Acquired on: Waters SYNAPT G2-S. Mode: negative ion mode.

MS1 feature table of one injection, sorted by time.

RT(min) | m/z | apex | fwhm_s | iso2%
7.31 | 243.159 | 3.1e3 | 5 | -
7.31 | 252.160 | 3.0e3 | 5 | -
7.31 | 253.108 | 1.2e3 | 5 | -
7.31 | 297.038 | 7.5e2 | 9 | -
7.31 | 209.117 | 7.5e2 | 4 | -
7.31 | 294.141 | 6.0e2 | 22 | -
7.32 | 311.184 | 1.7e3 | 8 | -
7.32 | 379.210 | 5.2e2 | 9 | -
7.35 | 593.292 | 6.6e3 | 5 | -
7.35 | 413.215 | 1.3e3 | 6 | -
7.35 | 637.293 | 4.5e2 | 5 | -
7.37 | 793.341 | 3.2e3 | 3 | -
7.37 | 319.115 | 1.6e3 | 5 | -
7.37 | 233.118 | 1.4e3 | 5 | -
7.37 | 567.253 | 1.1e3 | 6 | -
7.37 | 279.159 | 9.4e2 | 10 | -
7.37 | 207.139 | 6.4e2 | 6 | -
7.37 | 296.095 | 6.1e2 | 11 | -
7.37 | 381.084 | 4.8e2 | 3 | -
7.37 | 1027.502 | 4.4e2 | 6 | -
7.39 | 264.124 | 2.7e3 | 4 | -
7.39 | 391.283 | 1.9e3 | 3 | -
7.39 | 501.161 | 1.9e3 | 3 | -
7.39 | 351.052 | 1.5e3 | 11 | -
7.39 | 265.108 | 8.9e2 | 6 | -
7.39 | 311.149 | 6.8e2 | 6 | -
7.39 | 625.292 | 6.4e2 | 4 | -
7.39 | 113.024 | 6.1e2 | 3 | -
7.40 | 293.138 | 3.5e3 | 23 | -
7.40 | 235.134 | 2.5e3 | 3 | -
7.40 | 268.036 | 1.5e3 | 5 | -
7.40 | 183.138 | 1.3e3 | 4 | -
7.40 | 258.991 | 6.5e2 | 66 | -
7.40 | 308.126 | 5.8e2 | 4 | -
7.40 | 359.206 | 5.5e2 | 6 | -
7.42 | 447.235 | 1.9e3 | 6 | -
7.42 | 1135.518 | 1.9e3 | 3 | -
7.42 | 303.125 | 1.6e3 | 8 | -
7.42 | 193.086 | 1.2e3 | 7 | -
7.42 | 381.190 | 9.5e2 | 6 | -
7.42 | 1165.501 | 9.0e2 | 3 | -
7.44 | 357.190 | 2.3e3 | 3 | -
7.44 | 361.164 | 1.7e3 | 8 | -
7.44 | 305.140 | 1.5e3 | 13 | -
7.46 | 411.976 | 1.2e3 | 71 | -
7.46 | 183.102 | 8.9e2 | 8 | -
7.46 | 323.021 | 8.2e2 | 8 | -
7.46 | 299.055 | 6.3e2 | 10 | -
7.46 | 572.296 | 4.8e2 | 4 | -
7.46 | 383.205 | 4.3e2 | 23 | -
7.47 | 453.173 | 1.7e3 | 4 | -
7.47 | 409.186 | 4.3e2 | 7 | -
7.49 | 237.113 | 1.9e3 | 14 | -
7.49 | 379.011 | 1.7e3 | 10 | -
7.49 | 309.169 | 1.3e3 | 5 | -
7.49 | 395.204 | 1.2e3 | 17 | -
7.49 | 403.043 | 4.8e2 | 8 | -
7.49 | 372.183 | 4.5e2 | 9 | -
7.51 | 1037.523 | 6.0e3 | 4 | -
7.51 | 1083.529 | 2.7e3 | 4 | -
7.51 | 277.144 | 2.0e3 | 6 | -
7.51 | 351.016 | 1.7e3 | 8 | -
7.51 | 271.061 | 8.7e2 | 7 | -
7.51 | 373.184 | 8.6e2 | 7 | -
7.51 | 1105.507 | 7.5e2 | 6 | -
7.51 | 257.176 | 6.8e2 | 4 | -
7.51 | 499.220 | 4.8e2 | 5 | -
7.54 | 702.274 | 5.6e3 | 14 | 14
7.54 | 333.169 | 3.0e3 | 15 | -
7.54 | 385.076 | 1.2e3 | 9 | -
7.54 | 277.107 | 1.2e3 | 9 | -
7.54 | 367.174 | 9.3e2 | 9 | -
7.54 | 259.064 | 8.5e2 | 11 | -
7.55 | 335.187 | 1.5e3 | 5 | -
7.55 | 403.175 | 9.3e2 | 5 | -
7.55 | 405.190 | 9.1e2 | 5 | -
7.55 | 279.196 | 8.5e2 | 7 | -
7.55 | 724.256 | 5.2e2 | 13 | -
7.55 | 349.202 | 4.5e2 | 10 | -
7.55 | 277.111 | 4.3e2 | 18 | -
7.57 | 311.222 | 5.5e3 | 4 | -
7.57 | 361.077 | 4.8e3 | 8 | 8
7.57 | 580.319 | 9.9e2 | 7 | -
7.57 | 355.120 | 8.8e2 | 8 | -
7.57 | 335.184 | 7.2e2 | 10 | -
7.57 | 291.036 | 6.4e2 | 8 | -
7.59 | 921.477 | 1.5e3 | 4 | -
7.59 | 379.210 | 7.5e2 | 6 | -
7.60 | 209.085 | 3.0e3 | 11 | -
7.60 | 309.170 | 1.2e3 | 6 | -
7.60 | 389.268 | 1.1e3 | 5 | -
7.60 | 350.032 | 7.1e2 | 6 | -
7.60 | 367.157 | 6.3e2 | 6 | -
7.60 | 714.167 | 6.0e2 | 5 | -
7.62 | 377.195 | 1.8e3 | 15 | -
7.62 | 531.066 | 7.0e2 | 18 | -
7.66 | 275.059 | 1.6e3 | 10 | -
7.66 | 174.956 | 1.5e3 | 76 | -
7.66 | 309.207 | 1.5e3 | 6 | -
7.66 | 243.196 | 6.7e2 | 6 | -
7.67 | 333.006 | 1.8e3 | 95 | -
7.67 | 343.212 | 1.6e3 | 7 | -
7.67 | 313.235 | 6.4e2 | 8 | -
7.69 | 498.286 | 4.7e3 | 12 | -
7.69 | 793.403 | 7.3e2 | 8 | -
7.69 | 394.166 | 5.6e2 | 10 | -
7.69 | 337.163 | 4.6e2 | 6 | -
7.72 | 895.386 | 7.7e2 | 7 | -
7.72 | 328.158 | 6.7e2 | 11 | -
7.72 | 304.157 | 6.0e2 | 15 | -
7.72 | 397.220 | 5.4e2 | 4 | -
7.74 | 223.171 | 2.0e3 | 3 | -
7.75 | 199.997 | 1.1e3 | 41 | -
7.75 | 130.966 | 6.9e2 | 26 | -
7.75 | 342.138 | 5.9e2 | 13 | -
7.75 | 333.131 | 4.5e2 | 14 | -
7.77 | 351.180 | 4.7e3 | 5 | -
7.77 | 390.139 | 2.1e3 | 10 | 12
7.77 | 367.211 | 1.1e3 | 6 | -
7.77 | 279.196 | 8.6e2 | 4 | -
7.77 | 444.076 | 8.2e2 | 9 | -
7.77 | 375.180 | 6.1e2 | 9 | -
7.77 | 794.392 | 5.3e2 | 12 | -
7.79 | 387.092 | 2.4e3 | 8 | -
7.79 | 417.190 | 7.5e2 | 7 | -
7.79 | 474.108 | 4.3e2 | 11 | -
7.79 | 553.274 | 4.3e2 | 4 | -
7.79 | 464.100 | 4.2e2 | 9 | -
7.82 | 412.139 | 2.0e3 | 11 | -
7.86 | 269.045 | 2.4e3 | 5 | -
7.86 | 224.020 | 5.2e2 | 13 | -
7.86 | 345.134 | 4.6e2 | 20 | -
7.87 | 531.056 | 5.3e2 | 12 | -
7.92 | 335.185 | 7.1e3 | 6 | -
7.92 | 311.222 | 3.1e3 | 8 | -
7.92 | 493.035 | 2.4e3 | 14 | 15
7.92 | 953.430 | 1.1e3 | 44 | 37
7.94 | 351.180 | 2.7e3 | 8 | -
7.94 | 445.220 | 1.3e3 | 4 | -
7.95 | 342.137 | 3.4e3 | 11 | 8
7.95 | 307.154 | 1.8e3 | 13 | -
7.95 | 391.175 | 1.4e3 | 9 | -
7.95 | 300.124 | 4.6e2 | 3 | -
7.97 | 721.359 | 3.6e3 | 6 | -
7.97 | 631.381 | 2.7e3 | 4 | -
7.97 | 675.350 | 9.7e2 | 5 | -
7.97 | 939.412 | 5.5e2 | 16 | -
7.99 | 485.219 | 1.2e3 | 13 | -
7.99 | 371.127 | 1.1e3 | 19 | -
7.99 | 447.236 | 5.6e2 | 6 | -
8.00 | 800.377 | 4.1e3 | 5 | -
8.00 | 393.186 | 4.3e2 | 15 | -
8.00 | 557.002 | 4.3e2 | 7 | -
8.02 | 586.310 | 2.9e3 | 6 | -
8.02 | 251.128 | 2.8e3 | 17 | -
8.02 | 447.131 | 1.0e3 | 9 | -
8.02 | 377.159 | 8.4e2 | 5 | -
8.02 | 353.034 | 5.5e2 | 13 | -
8.02 | 319.154 | 5.5e2 | 7 | -
8.04 | 285.207 | 7.0e2 | 6 | -
8.04 | 313.237 | 6.5e2 | 5 | -
8.06 | 529.062 | 6.8e3 | 79 | -
8.06 | 777.362 | 6.7e2 | 28 | -
8.06 | 347.187 | 5.3e2 | 21 | -
8.08 | 445.220 | 2.8e3 | 4 | -
8.08 | 365.195 | 2.0e3 | 8 | -
8.08 | 415.173 | 7.4e2 | 8 | -
8.10 | 293.211 | 5.8e3 | 6 | -
8.10 | 275.201 | 1.8e3 | 4 | -
8.10 | 311.221 | 7.4e2 | 8 | -
8.12 | 309.206 | 9.6e2 | 10 | -
8.12 | 509.029 | 8.9e2 | 13 | -
8.12 | 269.212 | 5.7e2 | 4 | -
8.14 | 810.389 | 4.3e2 | 8 | -
8.15 | 478.290 | 4.5e3 | 6 | -
8.15 | 315.253 | 4.3e3 | 3 | -
8.15 | 371.242 | 2.8e3 | 3 | -
8.15 | 575.282 | 1.3e3 | 3 | -
8.15 | 551.043 | 1.1e3 | 50 | -
8.17 | 638.325 | 3.9e3 | 6 | -
8.17 | 355.247 | 3.8e3 | 3 | -
8.17 | 313.238 | 5.2e2 | 8 | -
8.19 | 271.064 | 2.6e3 | 3 | -
8.19 | 443.204 | 7.3e2 | 5 | -
8.20 | 373.164 | 1.8e3 | 32 | -
8.20 | 347.184 | 6.1e2 | 27 | -
8.22 | 809.388 | 6.3e2 | 25 | -
8.22 | 499.219 | 5.8e2 | 9 | -
8.22 | 331.066 | 4.2e2 | 7 | -
8.24 | 291.195 | 7.8e2 | 10 | -
8.24 | 777.367 | 5.2e2 | 6 | -
8.24 | 439.159 | 4.6e2 | 23 | -
8.27 | 524.274 | 5.7e3 | 8 | -
8.28 | 612.326 | 6.1e3 | 6 | -
8.28 | 249.112 | 1.7e3 | 7 | -
8.28 | 553.308 | 6.8e2 | 5 | -
8.28 | 815.376 | 4.6e2 | 29 | -
8.30 | 500.276 | 2.1e3 | 6 | -
8.30 | 464.309 | 9.4e2 | 5 | -
8.30 | 531.063 | 8.1e2 | 29 | -
